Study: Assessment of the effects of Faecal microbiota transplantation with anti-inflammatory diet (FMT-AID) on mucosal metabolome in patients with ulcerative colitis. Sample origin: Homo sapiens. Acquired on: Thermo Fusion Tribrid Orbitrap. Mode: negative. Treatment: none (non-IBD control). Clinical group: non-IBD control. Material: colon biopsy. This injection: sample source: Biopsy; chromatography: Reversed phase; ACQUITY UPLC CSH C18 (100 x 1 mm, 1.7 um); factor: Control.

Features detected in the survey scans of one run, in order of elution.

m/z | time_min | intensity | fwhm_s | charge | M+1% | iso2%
134.922 | 8.12 | 6.3e3 | 12 | - | - | -
463.219 | 8.12 | 6.2e3 | 18 | - | - | -
131.944 | 8.15 | 9.8e4 | 98 | - | - | -
360.130 | 8.15 | 6.5e4 | 9 | - | - | -
387.166 | 8.15 | 4.7e4 | 9 | - | - | -
200.129 | 8.15 | 1.9e4 | 7 | - | - | -
487.241 | 8.15 | 1.7e4 | 7 | - | - | -
130.929 | 8.15 | 1.1e4 | 18 | - | - | -
195.066 | 8.15 | 1.1e4 | 43 | - | - | -
385.151 | 8.15 | 9.2e3 | 7 | - | - | -
291.145 | 8.15 | 8.3e3 | 11 | - | - | -
373.151 | 8.15 | 7.3e3 | 9 | - | - | -
310.931 | 8.18 | 1.1e5 | 172 | - | - | -
248.961 | 8.18 | 1.1e5 | 206 | - | - | -
173.082 | 8.18 | 1.0e5 | 11 | 1 | 8 | -
316.948 | 8.18 | 6.3e4 | 169 | - | - | -
91.005 | 8.18 | 4.4e4 | 12 | - | - | -
446.906 | 8.18 | 3.4e4 | 147 | - | - | -
303.139 | 8.18 | 3.3e4 | 9 | - | - | -
381.116 | 8.18 | 3.1e4 | 7 | - | - | -
659.787 | 8.18 | 1.9e4 | 7 | - | - | -
452.923 | 8.18 | 1.5e4 | 124 | - | - | -
300.902 | 8.18 | 1.4e4 | 71 | - | - | -
417.177 | 8.18 | 1.3e4 | 7 | - | - | -
213.056 | 8.18 | 1.2e4 | 9 | - | - | -
306.919 | 8.18 | 1.1e4 | 128 | - | - | -
141.056 | 8.18 | 1.1e4 | 414 | - | - | -
167.035 | 8.18 | 9.2e3 | 57 | - | - | -
198.041 | 8.18 | 8.5e3 | 11 | - | - | -
174.960 | 8.18 | 7.9e3 | 12 | - | - | -
163.061 | 8.18 | 7.5e3 | 21 | - | - | -
328.890 | 8.18 | 6.9e3 | 18 | - | - | -
198.923 | 8.18 | 6.4e3 | 14 | - | - | -
373.141 | 8.21 | 2.3e4 | 7 | - | - | -
514.894 | 8.21 | 1.9e4 | 144 | - | - | -
200.093 | 8.21 | 1.6e4 | 28 | - | - | -
326.904 | 8.21 | 1.0e4 | 165 | - | - | -
259.010 | 8.21 | 8.3e3 | 51 | - | - | -
569.367 | 8.24 | 4.5e4 | 7 | - | - | -
163.040 | 8.24 | 4.0e4 | 126 | - | - | -
207.030 | 8.24 | 2.2e4 | 19 | - | - | -
317.114 | 8.24 | 1.9e4 | 18 | - | - | -
183.005 | 8.24 | 1.2e4 | 14 | - | - | -
341.124 | 8.24 | 1.1e4 | 16 | - | - | -
180.016 | 8.24 | 7.8e3 | 55 | - | - | -
491.193 | 8.27 | 1.2e5 | 5 | - | - | -
193.018 | 8.27 | 2.8e4 | 12 | - | - | -
453.234 | 8.27 | 1.5e4 | 7 | - | - | -
432.181 | 8.27 | 1.1e4 | 9 | - | - | -
319.130 | 8.27 | 9.0e3 | 11 | - | - | -
229.012 | 8.27 | 8.8e3 | 30 | - | - | -
200.986 | 8.27 | 6.1e3 | 41 | - | - | -
114.056 | 8.27 | 5.4e3 | 12 | - | - | -
251.009 | 8.30 | 1.2e5 | 9 | - | - | -
289.039 | 8.30 | 1.1e5 | 9 | - | - | -
390.996 | 8.30 | 1.1e5 | 11 | 1 | 17 | -
471.061 | 8.30 | 1.1e5 | 5 | - | - | -
292.976 | 8.30 | 1.1e5 | 9 | - | - | -
179.035 | 8.30 | 1.0e5 | 12 | 1 | 11 | -
340.982 | 8.30 | 6.5e4 | 11 | - | - | -
397.013 | 8.30 | 5.6e4 | 18 | - | - | -
321.979 | 8.30 | 4.6e4 | 11 | - | - | -
370.000 | 8.30 | 4.5e4 | 9 | - | - | -
383.979 | 8.30 | 3.7e4 | 9 | - | - | -
545.066 | 8.30 | 3.2e4 | 7 | - | - | -
253.007 | 8.30 | 3.1e4 | 9 | - | - | -
332.969 | 8.30 | 3.0e4 | 7 | - | - | -
305.065 | 8.30 | 2.9e4 | 14 | - | - | -
338.981 | 8.30 | 2.9e4 | 9 | - | - | -
342.977 | 8.30 | 2.9e4 | 9 | - | - | -
77.039 | 8.30 | 2.8e4 | 7 | - | - | -
192.339 | 8.30 | 2.7e4 | 5 | - | - | -
193.766 | 8.30 | 2.6e4 | 11 | - | - | -
307.031 | 8.30 | 2.2e4 | 7 | - | - | -
147.009 | 8.30 | 2.1e4 | 7 | - | - | -
433.961 | 8.30 | 1.9e4 | 7 | - | - | -
277.012 | 8.30 | 1.9e4 | 11 | - | - | -
193.346 | 8.30 | 1.7e4 | 7 | - | - | -
312.980 | 8.30 | 1.6e4 | 7 | - | - | -
147.045 | 8.30 | 1.5e4 | 11 | - | - | -
119.050 | 8.30 | 1.5e4 | 7 | - | - | -
189.113 | 8.30 | 1.1e4 | 44 | - | - | -
178.051 | 8.30 | 6.8e3 | 16 | - | - | -
193.055 | 8.33 | 6.4e4 | 11 | - | - | -
251.093 | 8.33 | 3.0e4 | 9 | - | - | -
231.124 | 8.33 | 2.3e4 | 11 | - | - | -
408.969 | 8.33 | 1.5e4 | 12 | - | - | -
359.135 | 8.33 | 1.5e4 | 7 | - | - | -
353.065 | 8.33 | 1.5e4 | 12 | - | - | -
150.002 | 8.33 | 1.4e4 | 12 | - | - | -
520.954 | 8.33 | 8.3e3 | 11 | - | - | -
162.893 | 8.33 | 6.6e3 | 39 | - | - | -
458.984 | 8.36 | 3.4e4 | 16 | - | - | -
197.082 | 8.36 | 2.5e4 | 12 | - | - | -
316.131 | 8.36 | 2.1e4 | 7 | - | - | -
244.156 | 8.36 | 9.4e3 | 7 | - | - | -
406.969 | 8.36 | 9.3e3 | 12 | - | - | -
251.031 | 8.36 | 8.9e3 | 32 | - | - | -
153.092 | 8.36 | 6.9e3 | 16 | - | - | -
209.080 | 8.39 | 8.4e4 | 7 | - | - | -
337.123 | 8.39 | 3.0e4 | 7 | - | - | -
93.034 | 8.39 | 2.1e4 | 21 | - | - | -
255.124 | 8.39 | 1.7e4 | 12 | - | - | -
271.050 | 8.39 | 1.4e4 | 7 | - | - | -
191.035 | 8.39 | 1.3e4 | 9 | - | - | -
423.091 | 8.39 | 8.4e3 | 14 | - | - | -
116.942 | 8.39 | 6.6e3 | 21 | - | - | -
222.002 | 8.42 | 2.7e4 | 18 | - | - | -
205.012 | 8.42 | 2.5e4 | 19 | - | - | -
237.113 | 8.42 | 2.0e4 | 9 | - | - | -
266.018 | 8.42 | 1.8e4 | 87 | - | - | -
277.067 | 8.42 | 1.7e4 | 9 | - | - | -
259.119 | 8.42 | 1.5e4 | 11 | - | - | -
125.097 | 8.42 | 1.4e4 | 7 | - | - | -
431.229 | 8.42 | 1.1e4 | 11 | - | - | -
287.023 | 8.42 | 1.1e4 | 66 | - | - | -
248.078 | 8.42 | 6.8e3 | 30 | - | - | -
171.103 | 8.45 | 9.0e4 | 11 | - | - | -
232.561 | 8.45 | 4.1e4 | 92 | - | - | -
381.107 | 8.45 | 3.8e4 | 7 | - | - | -
814.385 | 8.45 | 2.1e4 | 7 | - | - | -
526.971 | 8.45 | 1.8e4 | 16 | - | - | -
465.001 | 8.45 | 1.7e4 | 18 | - | - | -
295.119 | 8.45 | 1.5e4 | 16 | - | - | -
365.182 | 8.45 | 1.4e4 | 7 | - | - | -
203.129 | 8.45 | 1.2e4 | 28 | - | - | -
267.546 | 8.45 | 1.2e4 | 60 | - | - | -
213.074 | 8.45 | 1.1e4 | 11 | - | - | -
266.538 | 8.45 | 9.3e3 | 23 | - | - | -
532.988 | 8.45 | 8.2e3 | 9 | - | - | -
155.035 | 8.45 | 6.9e3 | 11 | - | - | -
171.012 | 8.48 | 6.9e4 | 112 | - | - | -
772.338 | 8.48 | 2.3e4 | 16 | 1 | 42 | -
211.098 | 8.48 | 2.3e4 | 32 | - | - | -
173.540 | 8.48 | 2.2e4 | 9 | - | - | -
253.108 | 8.48 | 1.1e4 | 18 | - | - | -
154.051 | 8.48 | 9.2e3 | 34 | - | - | -
339.109 | 8.48 | 8.1e3 | 7 | - | - | -
243.124 | 8.50 | 2.8e4 | 16 | - | - | -
469.209 | 8.50 | 1.7e4 | 7 | - | - | -
289.129 | 8.50 | 1.6e4 | 9 | - | - | -
375.166 | 8.50 | 1.5e4 | 9 | - | - | -
317.151 | 8.50 | 1.1e4 | 21 | - | - | -
256.955 | 8.50 | 9.7e3 | 20 | - | - | -
233.067 | 8.50 | 7.9e3 | 30 | - | - | -
361.187 | 8.53 | 6.0e4 | 7 | - | - | -
267.044 | 8.53 | 3.9e4 | 94 | - | - | -
289.166 | 8.53 | 3.9e4 | 7 | - | - | -
266.036 | 8.53 | 3.1e4 | 98 | - | - | -
162.056 | 8.53 | 2.9e4 | 9 | - | - | -
260.902 | 8.53 | 1.4e4 | 80 | - | - | -
130.929 | 8.53 | 1.3e4 | 11 | - | - | -
323.125 | 8.53 | 9.3e3 | 48 | - | - | -
268.955 | 8.53 | 8.3e3 | 34 | - | - | -
222.950 | 8.53 | 6.9e3 | 30 | - | - | -
383.148 | 8.56 | 4.4e4 | 9 | - | - | -
467.169 | 8.56 | 4.3e4 | 9 | - | - | -
267.124 | 8.56 | 2.6e4 | 9 | - | - | -
174.002 | 8.56 | 2.2e4 | 62 | - | - | -
171.947 | 8.56 | 1.2e4 | 186 | - | - | -
286.970 | 8.56 | 1.1e4 | 46 | - | - | -
246.062 | 8.56 | 9.1e3 | 46 | - | - | -
341.118 | 8.56 | 8.9e3 | 14 | - | - | -
177.056 | 8.56 | 8.5e3 | 67 | - | - | -
153.003 | 8.56 | 8.5e3 | 108 | - | - | -
183.030 | 8.56 | 8.2e3 | 98 | - | - | -
205.087 | 8.56 | 7.8e3 | 41 | - | - | -
164.072 | 8.56 | 6.3e3 | 9 | - | - | -
177.903 | 8.56 | 5.8e3 | 11 | - | - | -
286.095 | 8.59 | 8.5e4 | 9 | - | - | -
202.997 | 8.59 | 7.6e4 | 99 | - | - | -
199.098 | 8.59 | 5.8e4 | 11 | - | - | -
90.993 | 8.59 | 3.8e4 | 7 | - | - | -
185.082 | 8.59 | 3.3e4 | 50 | - | - | -
360.239 | 8.59 | 3.2e4 | 11 | - | - | -
209.095 | 8.59 | 1.3e4 | 50 | - | - | -
132.868 | 8.59 | 5.9e3 | 14 | - | - | -
315.975 | 8.59 | 5.8e3 | 20 | - | - | -
273.135 | 8.62 | 2.7e4 | 11 | - | - | -
440.889 | 8.62 | 2.7e4 | 43 | - | - | -
215.922 | 8.62 | 1.8e4 | 176 | - | - | -
182.075 | 8.62 | 1.4e4 | 346 | - | - | -
320.887 | 8.62 | 1.2e4 | 48 | - | - | -
207.015 | 8.62 | 9.2e3 | 30 | - | - | -
271.929 | 8.62 | 7.0e3 | 12 | - | - | -
129.976 | 8.65 | 8.9e4 | 53 | - | - | -
185.038 | 8.65 | 2.5e4 | 80 | - | - | -
104.954 | 8.65 | 2.2e4 | 48 | - | - | -
437.239 | 8.65 | 1.9e4 | 7 | - | - | -
390.874 | 8.65 | 1.4e4 | 39 | - | - | -
114.990 | 8.65 | 1.3e4 | 352 | - | - | -
582.881 | 8.65 | 1.1e4 | 27 | - | - | -
90.996 | 8.65 | 9.9e3 | 41 | - | - | -
371.901 | 8.65 | 8.6e3 | 18 | - | - | -
374.907 | 8.65 | 7.9e3 | 21 | - | - | -
109.029 | 8.65 | 7.1e3 | 28 | - | - | -
378.919 | 8.68 | 9.2e4 | 41 | 1 | 9 | -
152.035 | 8.68 | 6.0e4 | 14 | - | - | -
146.923 | 8.68 | 5.6e4 | 46 | - | - | -
178.051 | 8.68 | 5.2e4 | 16 | - | - | -
